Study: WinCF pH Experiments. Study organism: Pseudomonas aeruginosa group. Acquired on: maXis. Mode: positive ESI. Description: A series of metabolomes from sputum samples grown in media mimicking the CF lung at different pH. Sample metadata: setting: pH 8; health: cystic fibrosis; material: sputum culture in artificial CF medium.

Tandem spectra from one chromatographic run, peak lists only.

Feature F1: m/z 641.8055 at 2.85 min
86.0571 | 22; 143.1214 | 27; 152.0516 | 19; 168.0662 | 21; 171.1125 | 20; 213.1280 | 17; 342.1968 | 18; 360.1538 | 18; 397.9053 | 19; 471.7142 | 78;
472.2299 | 24; 472.7077 | 17; 500.2295 | 24; 556.7513 | 100; 557.2526 | 79; 557.7409 | 28; 558.2570 | 19; 641.8026 | 25

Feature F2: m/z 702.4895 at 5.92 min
111.1209 | 5; 158.9595 | 5; 186.0789 | 5; 241.1834 | 5; 253.8068 | 5; 270.1656 | 4; 288.2896 | 100; 289.2520 | 5; 289.2931 | 20; 303.2286 | 7;
307.1824 | 4; 311.8441 | 4; 341.1786 | 5; 352.1445 | 4; 437.1861 | 13; 441.1289 | 4; 485.1616 | 5; 590.0466 | 4

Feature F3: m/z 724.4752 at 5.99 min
168.0713 | 20; 170.0589 | 13; 223.1266 | 12; 287.1565 | 14; 292.8978 | 13; 295.0962 | 12; 310.2737 | 13; 318.9505 | 13; 328.1573 | 17; 350.8962 | 12;
397.0333 | 18; 437.1928 | 100; 438.1962 | 87; 439.1943 | 29; 444.0942 | 12; 464.2662 | 12; 529.8101 | 12; 549.2337 | 14

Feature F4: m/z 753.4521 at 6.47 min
95.0866 | 12; 142.9511 | 16; 204.0961 | 10; 305.2209 | 9; 329.1195 | 11; 335.3805 | 11; 337.1036 | 24; 337.2366 | 28; 339.2484 | 65; 340.2643 | 22;
415.7458 | 11; 416.7840 | 11; 437.0307 | 10; 437.1947 | 100; 438.1962 | 52; 455.1797 | 10; 568.3529 | 10; 716.4764 | 11

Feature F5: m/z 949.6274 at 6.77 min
104.1121 | 6; 184.0726 | 12; 296.3271 | 8; 366.1467 | 6; 425.7642 | 7; 474.2289 | 7; 490.2018 | 6; 493.0270 | 7; 496.3401 | 100; 497.3427 | 22;
498.2513 | 10; 500.3276 | 6; 518.3279 | 14; 626.6580 | 7; 712.2374 | 6; 762.2139 | 7; 776.1617 | 7; 787.4276 | 6

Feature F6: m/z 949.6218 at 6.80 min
104.1068 | 21; 106.1078 | 13; 184.0778 | 13; 185.0716 | 13; 202.0282 | 11; 363.0489 | 13; 399.3535 | 13; 450.6697 | 11; 453.3745 | 13; 459.2630 | 14;
496.3378 | 100; 496.4173 | 14; 497.3412 | 26; 518.3229 | 43; 519.3204 | 20; 555.4232 | 10; 653.2110 | 11; 725.5925 | 12

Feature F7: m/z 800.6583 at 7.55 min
104.1087 | 14; 184.0732 | 100; 213.0150 | 11; 247.2425 | 13; 252.2704 | 14; 264.2671 | 52; 265.2743 | 19; 266.2741 | 13; 449.2874 | 11; 475.7425 | 12;
501.1255 | 12; 504.3090 | 11; 523.5925 | 15; 590.5847 | 13; 602.5894 | 19; 603.5859 | 18; 620.5939 | 18; 782.6408 | 17

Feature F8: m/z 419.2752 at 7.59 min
82.9860 | 9; 112.0449 | 8; 124.9988 | 8; 132.0995 | 8; 168.0301 | 13; 171.0639 | 8; 189.0410 | 7; 192.9667 | 10; 203.1006 | 8; 204.0223 | 11;
209.1162 | 8; 209.1507 | 9; 219.1744 | 8; 223.0465 | 10; 233.1269 | 11; 277.2527 | 11; 357.1309 | 9; 419.2773 | 100

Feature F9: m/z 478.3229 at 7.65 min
140.0665 | 7; 151.0753 | 7; 165.0546 | 7; 176.0761 | 6; 181.1635 | 6; 213.0382 | 6; 242.1015 | 7; 254.2857 | 7; 277.2165 | 7; 297.1318 | 7;
321.1826 | 8; 345.2391 | 10; 407.1579 | 7; 434.2619 | 12; 435.3456 | 6; 450.2950 | 11; 475.3481 | 6; 478.3216 | 100

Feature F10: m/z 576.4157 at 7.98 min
105.8992 | 26; 107.0869 | 34; 122.8302 | 32; 139.0262 | 28; 184.0733 | 45; 223.7419 | 29; 235.1409 | 25; 270.2477 | 27; 291.2288 | 34; 292.2488 | 26;
293.2113 | 25; 301.1716 | 30; 336.2186 | 30; 340.2546 | 35; 349.2404 | 30; 362.2660 | 31; 536.5810 | 28; 576.4200 | 100

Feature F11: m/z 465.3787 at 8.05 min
111.0812 | 83; 112.0386 | 100; 118.0852 | 69; 133.0861 | 69; 133.1021 | 76; 140.0661 | 81; 168.0456 | 86; 177.1142 | 81; 184.1103 | 91; 195.0627 | 74;
198.9688 | 72; 220.1260 | 76; 225.0698 | 68; 236.1474 | 69; 249.1764 | 73; 255.2215 | 68; 346.2203 | 73; 456.3935 | 68

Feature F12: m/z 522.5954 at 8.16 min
109.0645 | 15; 129.0987 | 14; 133.0884 | 15; 140.0692 | 19; 151.0849 | 15; 153.0656 | 13; 172.0869 | 15; 181.1982 | 14; 184.0735 | 62; 190.9837 | 14;
216.1918 | 16; 231.1039 | 13; 252.2766 | 19; 331.3447 | 14; 351.2501 | 14; 363.1591 | 16; 369.3179 | 14; 522.5989 | 100

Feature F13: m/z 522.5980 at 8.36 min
84.0779 | 10; 104.1087 | 8; 124.0891 | 8; 151.1485 | 8; 163.1548 | 9; 175.0672 | 8; 195.0683 | 8; 229.1980 | 9; 242.0952 | 8; 252.1820 | 8;
270.3139 | 14; 282.3332 | 8; 308.2323 | 9; 310.3123 | 8; 383.3567 | 17; 384.3631 | 9; 432.3601 | 10; 522.5984 | 100

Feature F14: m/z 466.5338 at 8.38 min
103.1253 | 8; 105.0641 | 8; 107.0910 | 10; 119.0841 | 12; 140.0683 | 7; 175.1540 | 7; 184.0726 | 8; 188.0666 | 12; 189.0055 | 7; 193.1573 | 8;
209.0789 | 8; 223.1436 | 11; 276.0558 | 8; 298.1536 | 8; 319.2276 | 8; 321.1483 | 8; 419.3162 | 8; 466.5337 | 100

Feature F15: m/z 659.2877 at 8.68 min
119.0828 | 54; 126.0642 | 18; 135.1158 | 18; 136.0841 | 15; 142.0615 | 14; 263.1317 | 28; 264.2670 | 33; 280.2682 | 15; 502.4985 | 17; 503.4915 | 22;
519.4303 | 15; 520.5117 | 35; 521.5138 | 23; 526.1904 | 15; 582.2460 | 27; 583.2625 | 17; 639.3046 | 15; 659.2869 | 100

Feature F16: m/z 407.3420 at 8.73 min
86.0984 | 8; 104.1106 | 7; 106.0812 | 7; 113.0592 | 7; 123.0416 | 8; 141.1269 | 7; 171.0583 | 8; 182.0829 | 15; 184.0730 | 35; 195.0889 | 12;
195.1375 | 7; 264.2664 | 12; 292.2008 | 7; 335.2384 | 7; 349.2002 | 7; 405.1623 | 7; 405.3035 | 8; 407.3415 | 100

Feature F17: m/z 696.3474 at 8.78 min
184.0728 | 8; 221.0322 | 5; 337.2687 | 4; 389.3097 | 4; 393.0915 | 4; 394.0895 | 4; 406.2994 | 3; 469.1073 | 4; 525.1812 | 16; 526.1823 | 5;
581.2417 | 72; 582.2493 | 17; 583.2432 | 4; 637.3052 | 49; 638.3101 | 20; 639.3109 | 4; 659.2872 | 100; 660.2922 | 12

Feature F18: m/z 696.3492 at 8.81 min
125.8579 | 12; 135.1209 | 14; 184.0747 | 21; 292.1668 | 12; 337.1081 | 12; 372.2957 | 13; 390.2498 | 12; 393.0838 | 12; 525.1749 | 18; 552.5076 | 18;
581.2416 | 39; 582.2424 | 23; 583.2468 | 14; 637.3060 | 54; 638.3092 | 16; 639.3131 | 14; 659.2894 | 100; 660.2826 | 12

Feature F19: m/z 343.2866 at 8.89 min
113.0572 | 16; 125.0020 | 12; 151.1148 | 13; 183.1408 | 15; 184.0732 | 100; 213.1340 | 12; 240.2377 | 27; 241.2425 | 31; 245.9769 | 12; 249.2613 | 13;
251.1289 | 13; 258.2858 | 13; 261.1914 | 15; 264.2691 | 68; 282.2767 | 14; 297.2963 | 14; 300.2925 | 13; 307.2596 | 14

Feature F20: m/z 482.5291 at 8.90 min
135.0841 | 8; 155.1435 | 8; 156.0113 | 9; 184.0739 | 9; 191.1762 | 9; 207.0290 | 8; 226.2502 | 18; 241.0974 | 10; 254.2821 | 17; 258.2756 | 9;
282.3166 | 17; 290.2473 | 9; 321.2720 | 9; 351.3175 | 10; 464.5178 | 18; 465.5179 | 10; 480.5544 | 23; 482.5314 | 100

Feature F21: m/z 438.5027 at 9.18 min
80.9220 | 9; 95.0867 | 7; 101.0706 | 10; 106.0875 | 7; 109.0965 | 7; 118.0831 | 6; 124.1202 | 11; 135.1211 | 6; 145.0959 | 7; 146.8636 | 7;
149.1367 | 6; 193.0139 | 7; 208.1689 | 6; 219.2159 | 9; 252.1001 | 7; 296.1595 | 6; 339.1738 | 6; 438.5012 | 100

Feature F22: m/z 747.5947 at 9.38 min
80.9291 | 2; 109.0126 | 3; 172.8728 | 3; 184.0738 | 100; 185.0770 | 13; 186.0770 | 5; 248.2454 | 3; 265.2507 | 7; 267.2742 | 2; 339.2949 | 4;
385.2368 | 3; 386.1769 | 2; 464.3062 | 3; 577.5217 | 3; 603.5300 | 4; 604.5339 | 3; 605.5498 | 23; 606.5547 | 11

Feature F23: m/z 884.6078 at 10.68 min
84.8855 | 12; 139.1574 | 12; 165.1184 | 13; 184.0756 | 12; 220.0848 | 10; 225.0699 | 11; 225.1297 | 10; 227.2005 | 16; 268.0041 | 10; 283.0144 | 10;
284.0259 | 10; 305.9807 | 40; 478.0909 | 11; 606.5737 | 12; 879.7139 | 10; 882.4951 | 13; 882.7202 | 10; 884.6097 | 100

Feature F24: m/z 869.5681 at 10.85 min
110.0467 | 6; 118.0832 | 7; 150.0689 | 10; 165.1155 | 19; 166.1006 | 10; 202.1219 | 6; 204.1229 | 15; 205.1105 | 6; 207.1243 | 100; 207.1612 | 9;
208.1170 | 32; 209.1084 | 19; 209.1501 | 6; 212.1949 | 7; 214.1219 | 6; 255.2314 | 7; 287.7401 | 8; 347.2572 | 6

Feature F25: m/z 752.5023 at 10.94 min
89.1058 | 18; 184.0738 | 100; 203.1827 | 17; 227.2022 | 16; 264.2659 | 23; 361.2748 | 18; 495.2679 | 16; 551.3286 | 88; 607.3934 | 84; 608.3893 | 41;
609.3867 | 19; 663.4518 | 77; 664.4562 | 34; 709.3810 | 90; 710.3838 | 61; 711.3839 | 90; 712.3798 | 31; 713.3894 | 19

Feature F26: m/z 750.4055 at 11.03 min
97.0621 | 7; 121.1034 | 6; 184.0717 | 63; 185.0791 | 8; 210.1088 | 7; 361.2704 | 8; 482.5355 | 12; 494.5605 | 8; 495.2638 | 7; 551.3280 | 6;
605.5477 | 30; 606.5514 | 15; 607.3879 | 9; 608.3946 | 10; 709.3794 | 100; 710.3798 | 36; 711.3774 | 27; 712.3804 | 21

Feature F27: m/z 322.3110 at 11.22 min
95.0480 | 10; 97.0526 | 20; 98.0579 | 11; 110.0646 | 11; 112.0767 | 11; 122.1110 | 11; 123.1125 | 9; 124.0851 | 13; 131.0942 | 9; 149.1466 | 9;
165.0880 | 8; 183.0791 | 9; 189.1206 | 9; 193.0803 | 11; 254.2192 | 10; 264.1815 | 9; 320.1736 | 11; 322.3091 | 100

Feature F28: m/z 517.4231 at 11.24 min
95.0828 | 73; 102.0904 | 65; 110.1009 | 75; 163.0839 | 67; 189.1068 | 71; 206.7860 | 73; 219.1747 | 65; 291.2133 | 65; 301.1509 | 74; 319.3061 | 68;
471.4126 | 100; 473.4087 | 69; 501.4178 | 78; 514.5285 | 81; 515.3510 | 84; 515.4024 | 74; 515.4409 | 87; 515.4827 | 82

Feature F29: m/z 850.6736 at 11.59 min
144.1038 | 6; 163.1484 | 6; 184.0760 | 20; 184.1211 | 7; 185.0799 | 10; 186.1198 | 6; 205.1169 | 8; 284.0023 | 8; 371.1002 | 8; 522.5992 | 6;
551.3696 | 7; 575.4979 | 6; 661.6073 | 9; 686.5891 | 9; 782.5762 | 9; 792.5806 | 6; 794.5818 | 9; 850.6721 | 100

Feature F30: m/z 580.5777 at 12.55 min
101.0679 | 20; 102.0923 | 14; 180.0841 | 13; 221.2216 | 15; 240.2707 | 13; 254.2827 | 22; 255.2857 | 16; 269.2126 | 13; 282.3134 | 13; 284.2973 | 14;
344.3218 | 14; 345.2408 | 13; 492.5481 | 25; 493.5467 | 14; 536.5762 | 100; 537.5806 | 96; 538.5806 | 16; 578.6580 | 13

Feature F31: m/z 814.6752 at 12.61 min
89.1067 | 4; 127.0895 | 5; 184.0732 | 100; 185.0751 | 8; 207.9948 | 9; 263.9254 | 4; 264.2689 | 19; 265.2775 | 7; 266.2763 | 5; 282.2733 | 7;
401.1666 | 5; 616.5951 | 13; 617.6026 | 5; 634.6196 | 10; 635.6079 | 5; 643.5077 | 5; 675.6315 | 5; 796.6662 | 5

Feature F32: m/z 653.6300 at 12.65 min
96.0855 | 4; 126.0543 | 4; 137.0945 | 5; 139.1480 | 4; 150.0800 | 6; 252.2677 | 16; 264.2680 | 100; 265.2694 | 22; 282.2811 | 29; 283.2811 | 7;
368.3850 | 6; 371.3708 | 5; 536.5746 | 10; 537.5783 | 6; 616.5934 | 7; 632.6318 | 6; 634.6265 | 5; 651.5685 | 6

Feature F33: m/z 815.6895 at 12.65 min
121.1046 | 7; 124.0913 | 7; 184.0733 | 100; 185.0741 | 12; 207.9982 | 10; 252.2682 | 10; 264.2684 | 24; 265.2760 | 7; 282.2813 | 12; 336.3460 | 7;
606.5580 | 8; 616.3897 | 7; 616.6059 | 11; 617.5987 | 10; 634.6218 | 12; 812.6149 | 9; 813.6536 | 13; 813.6976 | 10

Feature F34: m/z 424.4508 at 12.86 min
95.0867 | 19; 102.0945 | 14; 124.0848 | 14; 130.1580 | 14; 132.0998 | 13; 133.0634 | 14; 193.0831 | 14; 193.1383 | 13; 200.1987 | 34; 201.2057 | 19;
228.2340 | 16; 229.2616 | 14; 284.2876 | 17; 361.2757 | 13; 361.3626 | 16; 379.2555 | 14; 392.3741 | 15; 424.4552 | 100

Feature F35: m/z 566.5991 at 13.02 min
93.9928 | 21; 97.1055 | 23; 191.2259 | 17; 252.2710 | 25; 256.2599 | 23; 258.2732 | 19; 264.2682 | 100; 273.8874 | 19; 282.2763 | 39; 282.3188 | 35;
283.3136 | 17; 305.2493 | 17; 311.2950 | 35; 313.2787 | 21; 313.3351 | 17; 508.5426 | 29; 564.5185 | 67; 564.6135 | 70

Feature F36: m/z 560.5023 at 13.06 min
138.0879 | 1; 171.1340 | 2; 188.0885 | 2; 207.2063 | 2; 287.3084 | 2; 294.1003 | 1; 339.0969 | 1; 391.3467 | 1; 398.8062 | 1; 414.1993 | 2;
416.0664 | 3; 492.1579 | 2; 508.5468 | 2; 527.8040 | 2; 542.5050 | 2; 558.4439 | 2; 558.5563 | 6; 560.5023 | 100

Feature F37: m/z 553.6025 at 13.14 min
101.0684 | 9; 117.0891 | 5; 132.1059 | 5; 175.0177 | 5; 186.1249 | 6; 282.2793 | 5; 282.3179 | 10; 299.0564 | 5; 423.2772 | 6; 436.4858 | 6;
492.5441 | 5; 508.5460 | 100; 509.5469 | 45; 510.5525 | 15; 512.0886 | 5; 518.5593 | 6; 550.6254 | 27; 551.6315 | 24

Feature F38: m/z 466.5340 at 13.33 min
86.1003 | 13; 104.1065 | 11; 135.0816 | 11; 145.0047 | 12; 146.9621 | 11; 166.0595 | 13; 184.0733 | 48; 185.0175 | 18; 195.0681 | 12; 238.0909 | 11;
239.1072 | 13; 242.2891 | 16; 265.2707 | 12; 284.1730 | 11; 324.1723 | 12; 376.8737 | 12; 421.2351 | 12; 466.5334 | 100
